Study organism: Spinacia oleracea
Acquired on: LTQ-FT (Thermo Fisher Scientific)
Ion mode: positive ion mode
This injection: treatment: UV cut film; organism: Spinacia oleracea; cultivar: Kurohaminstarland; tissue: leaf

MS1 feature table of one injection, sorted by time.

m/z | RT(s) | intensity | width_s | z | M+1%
691.071 | 776 | 3.1e4 | 13 | - | -
614.287 | 776 | 2.9e4 | 8 | - | -
552.860 | 776 | 2.7e4 | 10 | - | -
134.052 | 776 | 2.6e4 | 6 | - | -
631.163 | 776 | 2.6e4 | 6 | - | -
1382.106 | 776 | 2.0e4 | 8 | - | -
502.600 | 776 | 2.0e4 | 11 | - | -
1105.703 | 776 | 2.0e4 | 11 | - | -
394.905 | 776 | 1.5e4 | 6 | - | -
502.609 | 776 | 1.4e4 | 8 | - | -
425.280 | 776 | 1.4e4 | 10 | - | -
269.101 | 776 | 1.3e4 | 6 | - | -
460.726 | 776 | 1.2e4 | 16 | - | -
368.580 | 776 | 1.2e4 | 16 | - | -
394.913 | 776 | 1.1e4 | 15 | - | -
173.129 | 777 | 3.0e4 | 11 | - | -
552.848 | 777 | 2.7e4 | 18 | - | -
394.898 | 777 | 2.4e4 | 8 | - | -
1382.059 | 777 | 2.2e4 | 30 | - | -
502.591 | 777 | 2.0e4 | 8 | - | -
460.713 | 777 | 1.9e4 | 8 | - | -
425.273 | 777 | 1.8e4 | 10 | - | -
132.102 | 777 | 1.7e4 | 6 | - | -
368.572 | 777 | 1.6e4 | 8 | - | -
558.734 | 777 | 1.5e4 | 10 | - | -
380.301 | 777 | 1.3e4 | 13 | - | -
345.533 | 777 | 1.1e4 | 12 | - | -
368.562 | 777 | 8.8e3 | 19 | - | -
338.253 | 777 | 8.2e3 | 8 | - | -
691.037 | 779 | 2.5e4 | 17 | - | -
552.833 | 779 | 2.3e4 | 7 | - | -
614.257 | 779 | 2.3e4 | 10 | - | -
921.379 | 779 | 1.8e4 | 16 | - | -
460.698 | 779 | 1.6e4 | 15 | - | -
1232.792 | 779 | 1.6e4 | 13 | 1 | 73
394.888 | 779 | 1.4e4 | 12 | - | -
394.882 | 779 | 1.4e4 | 15 | - | -
460.704 | 779 | 1.4e4 | 8 | - | -
425.257 | 779 | 1.3e4 | 17 | - | -
425.262 | 779 | 1.2e4 | 13 | - | -
368.557 | 779 | 1.1e4 | 17 | - | -
502.585 | 781 | 1.4e4 | 7 | - | -
581.841 | 781 | 8.3e3 | 12 | - | -
587.743 | 782 | 8.9e3 | 13 | - | -
612.209 | 784 | 9.3e3 | 87 | 1 | 46
570.638 | 786 | 1.3e4 | 17 | - | -
570.237 | 786 | 1.1e4 | 7 | - | -
582.043 | 786 | 1.1e4 | 7 | - | -
475.532 | 786 | 8.5e3 | 7 | - | -
441.388 | 788 | 1.4e4 | 9 | - | -
460.709 | 788 | 1.0e4 | 5 | - | -
587.576 | 792 | 1.1e4 | 13 | 3 | 55
502.608 | 792 | 1.1e4 | 9 | - | -
1119.726 | 793 | 9.3e3 | 16 | - | -
323.070 | 795 | 2.5e4 | 9 | 2 | 20
350.117 | 795 | 1.7e4 | 20 | - | -
699.161 | 795 | 9.8e3 | 9 | - | -
416.119 | 797 | 1.7e4 | 11 | 1 | 25
614.288 | 797 | 1.5e4 | 34 | - | -
789.789 | 797 | 1.1e4 | 16 | - | -
254.591 | 797 | 1.0e4 | 7 | - | -
541.281 | 797 | 8.8e3 | 24 | - | -
298.149 | 797 | 8.3e3 | 9 | - | -
425.264 | 799 | 8.0e3 | 13 | - | -
445.182 | 801 | 1.4e4 | 6 | - | -
614.265 | 801 | 1.3e4 | 19 | - | -
552.840 | 801 | 1.1e4 | 15 | - | -
734.132 | 801 | 8.0e3 | 27 | - | -
344.134 | 802 | 1.6e4 | 8 | - | -
691.088 | 802 | 1.4e4 | 13 | - | -
691.065 | 804 | 1.4e4 | 16 | - | -
540.613 | 806 | 2.8e4 | 117 | - | -
1105.695 | 808 | 7.9e3 | 26 | - | -
734.299 | 810 | 9.8e3 | 11 | - | -
691.084 | 812 | 1.5e4 | 21 | - | -
614.299 | 812 | 1.4e4 | 21 | - | -
789.805 | 812 | 1.3e4 | 27 | - | -
650.947 | 812 | 1.0e4 | 8 | - | -
552.870 | 814 | 1.2e4 | 13 | - | -
541.282 | 814 | 1.0e4 | 23 | - | -
469.354 | 814 | 9.4e3 | 77 | - | -
464.224 | 814 | 8.0e3 | 13 | - | -
236.184 | 816 | 1.0e4 | 52 | - | -
538.128 | 818 | 2.6e4 | 11 | 1 | 18
549.101 | 820 | 1.4e4 | 7 | - | -
614.273 | 820 | 1.4e4 | 21 | - | -
877.559 | 820 | 1.3e4 | 21 | - | -
551.854 | 820 | 7.9e3 | 28 | - | -
548.977 | 822 | 2.7e4 | 20 | - | -
548.727 | 822 | 2.2e4 | 13 | - | -
447.992 | 822 | 2.1e4 | 22 | - | -
385.171 | 822 | 1.1e4 | 7 | - | -
671.775 | 822 | 9.6e3 | 26 | - | -
240.146 | 823 | 9.4e3 | 11 | - | -
627.545 | 825 | 1.5e4 | 20 | - | -
671.943 | 825 | 8.7e3 | 19 | - | -
249.206 | 825 | 8.7e3 | 22 | - | -
394.896 | 827 | 9.3e3 | 11 | - | -
548.852 | 829 | 2.2e4 | 24 | - | -
552.848 | 829 | 1.2e4 | 30 | - | -
921.410 | 829 | 9.1e3 | 42 | - | -
1105.679 | 829 | 8.2e3 | 26 | - | -
626.829 | 831 | 2.7e4 | 18 | 1 | 22
731.967 | 831 | 2.4e4 | 22 | - | -
548.727 | 831 | 2.3e4 | 9 | 2 | 51
430.192 | 831 | 1.9e4 | 11 | 1 | 16
548.601 | 831 | 1.4e4 | 11 | - | -
691.042 | 831 | 1.2e4 | 17 | - | -
448.194 | 831 | 1.1e4 | 22 | - | -
502.591 | 831 | 9.8e3 | 36 | - | -
627.688 | 831 | 9.6e3 | 15 | - | -
451.122 | 831 | 8.0e3 | 11 | - | -
447.792 | 833 | 2.3e4 | 15 | - | -
447.993 | 833 | 2.1e4 | 11 | - | -
447.199 | 833 | 1.9e4 | 7 | - | -
691.057 | 833 | 1.6e4 | 26 | - | -
789.774 | 833 | 1.2e4 | 38 | - | -
425.273 | 833 | 9.9e3 | 22 | - | -
877.357 | 833 | 9.0e3 | 22 | - | -
1382.080 | 833 | 8.7e3 | 32 | - | -
559.488 | 833 | 8.4e3 | 16 | 2 | 75
334.161 | 834 | 1.8e4 | 6 | - | -
614.279 | 834 | 1.5e4 | 18 | - | -
559.739 | 834 | 1.1e4 | 17 | - | -
460.714 | 834 | 9.7e3 | 20 | - | -
691.070 | 836 | 1.6e4 | 63 | - | -
789.787 | 836 | 1.1e4 | 13 | - | -
478.138 | 836 | 9.4e3 | 15 | - | -
236.184 | 842 | 1.2e4 | 30 | - | -
614.297 | 844 | 1.3e4 | 17 | - | -
691.086 | 844 | 1.3e4 | 17 | - | -
394.913 | 844 | 9.5e3 | 13 | - | -
425.286 | 844 | 9.4e3 | 12 | - | -
168.102 | 844 | 8.3e3 | 10 | - | -
540.948 | 846 | 2.4e4 | 119 | - | -
350.117 | 846 | 1.7e4 | 85 | - | -
614.311 | 846 | 1.5e4 | 13 | - | -
691.096 | 846 | 1.4e4 | 17 | - | -
552.880 | 846 | 1.2e4 | 14 | - | -
394.918 | 846 | 9.4e3 | 11 | - | -
552.869 | 850 | 1.2e4 | 17 | - | -
789.804 | 850 | 1.0e4 | 19 | - | -
394.910 | 850 | 8.2e3 | 10 | - | -
691.079 | 852 | 1.1e4 | 12 | - | -
271.075 | 853 | 8.2e3 | 12 | - | -
691.063 | 857 | 1.4e4 | 10 | - | -
551.353 | 857 | 1.2e4 | 75 | - | -
394.900 | 857 | 9.3e3 | 21 | - | -
691.054 | 861 | 1.7e4 | 39 | - | -
614.267 | 861 | 1.3e4 | 10 | - | -
552.842 | 861 | 1.1e4 | 8 | - | -
502.587 | 861 | 9.2e3 | 24 | - | -
425.267 | 861 | 8.5e3 | 10 | - | -
614.275 | 863 | 1.0e4 | 17 | - | -
614.252 | 865 | 1.3e4 | 13 | - | -
394.881 | 865 | 8.5e3 | 8 | - | -
236.184 | 867 | 1.5e4 | 30 | - | -
688.158 | 867 | 9.2e3 | 11 | - | -
374.109 | 871 | 2.9e4 | 7 | - | -
691.044 | 871 | 1.1e4 | 19 | - | -
541.282 | 871 | 9.4e3 | 47 | - | -
502.583 | 871 | 8.8e3 | 11 | - | -
394.890 | 871 | 8.7e3 | 15 | - | -
551.353 | 872 | 1.2e4 | 40 | - | -
812.418 | 874 | 9.1e3 | 70 | - | -
691.030 | 876 | 8.9e3 | 8 | - | -
789.766 | 878 | 1.1e4 | 24 | - | -
394.200 | 880 | 8.9e3 | 7 | - | -
614.284 | 882 | 1.7e4 | 9 | - | -
691.068 | 882 | 1.6e4 | 13 | - | -
709.847 | 882 | 1.6e4 | 12 | - | -
236.184 | 882 | 1.4e4 | 16 | - | -
372.187 | 882 | 1.3e4 | 7 | - | -
798.327 | 882 | 1.1e4 | 14 | 2 | 53
798.704 | 882 | 1.1e4 | 18 | - | -
425.279 | 882 | 1.1e4 | 7 | - | -
709.733 | 882 | 8.4e3 | 12 | 3 | 85
552.855 | 884 | 1.5e4 | 11 | - | -
798.577 | 884 | 1.2e4 | 20 | - | -
198.112 | 884 | 1.1e4 | 5 | - | -
921.410 | 884 | 1.0e4 | 13 | - | -
541.282 | 884 | 9.8e3 | 11 | - | -
368.573 | 884 | 8.3e3 | 22 | - | -
385.171 | 885 | 2.1e4 | 7 | 1 | 15
394.894 | 885 | 1.2e4 | 16 | - | -
502.595 | 885 | 1.1e4 | 12 | - | -
423.127 | 885 | 9.5e3 | 9 | - | -
253.128 | 885 | 7.9e3 | 7 | - | -
441.181 | 887 | 1.8e4 | 7 | - | -
912.374 | 887 | 1.4e4 | 16 | - | -
912.516 | 887 | 1.3e4 | 16 | - | -
502.607 | 887 | 1.1e4 | 11 | - | -
394.909 | 887 | 1.1e4 | 11 | - | -
798.202 | 887 | 8.4e3 | 16 | - | -
912.802 | 887 | 8.4e3 | 27 | - | -
912.083 | 887 | 8.3e3 | 20 | - | -
368.582 | 887 | 8.0e3 | 9 | - | -
691.081 | 889 | 1.6e4 | 11 | - | -
614.295 | 889 | 1.6e4 | 9 | - | -
552.867 | 889 | 1.4e4 | 12 | - | -
